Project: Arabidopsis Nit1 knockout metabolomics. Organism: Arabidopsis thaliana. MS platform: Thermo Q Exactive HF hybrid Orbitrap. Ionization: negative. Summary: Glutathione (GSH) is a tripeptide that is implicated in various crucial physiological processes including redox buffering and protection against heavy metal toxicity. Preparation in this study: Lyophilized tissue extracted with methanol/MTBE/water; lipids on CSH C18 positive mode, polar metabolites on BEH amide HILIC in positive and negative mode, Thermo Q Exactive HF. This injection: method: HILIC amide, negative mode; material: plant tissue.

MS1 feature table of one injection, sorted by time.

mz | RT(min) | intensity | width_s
501.162 | 7.53 | 4.0e5 | 2
116.927 | 7.53 | 3.9e5 | 4
240.051 | 7.53 | 2.9e5 | 3
188.056 | 7.54 | 3.4e6 | 11
236.005 | 7.54 | 1.4e6 | 4
363.116 | 7.54 | 4.4e5 | 2
117.018 | 7.54 | 3.9e5 | 19
272.063 | 7.55 | 1.7e6 | 3
160.061 | 7.55 | 1.1e6 | 5
172.061 | 7.55 | 6.0e5 | 5
352.125 | 7.55 | 4.6e5 | 5
245.043 | 7.55 | 4.1e5 | 3
359.099 | 7.55 | 3.3e5 | 2
539.162 | 7.55 | 2.7e5 | 2
87.007 | 7.56 | 1.5e6 | 4
174.016 | 7.56 | 7.7e5 | 2
134.017 | 7.56 | 4.7e5 | 2
260.003 | 7.56 | 4.2e5 | 2
315.094 | 7.56 | 3.8e5 | 2
189.996 | 7.57 | 5.5e5 | 2
175.015 | 7.57 | 5.2e5 | 2
234.023 | 7.57 | 3.4e5 | 2
133.066 | 7.60 | 1.0e6 | 4
316.948 | 7.60 | 9.4e5 | 3
114.027 | 7.60 | 8.5e5 | 2
452.923 | 7.60 | 3.5e5 | 3
248.961 | 7.61 | 1.4e6 | 3
180.972 | 7.61 | 1.2e6 | 4
384.936 | 7.61 | 5.8e5 | 3
384.080 | 7.61 | 4.6e5 | 3
572.017 | 7.61 | 4.0e5 | 5
338.074 | 7.61 | 3.9e5 | 2
233.067 | 7.61 | 3.1e5 | 2
332.982 | 7.61 | 3.0e5 | 5
346.019 | 7.61 | 2.9e5 | 2
85.028 | 7.62 | 2.3e6 | 6
217.033 | 7.62 | 1.7e6 | 3
243.012 | 7.62 | 1.3e6 | 4
278.032 | 7.62 | 1.1e6 | 3
196.022 | 7.62 | 1.0e6 | 3
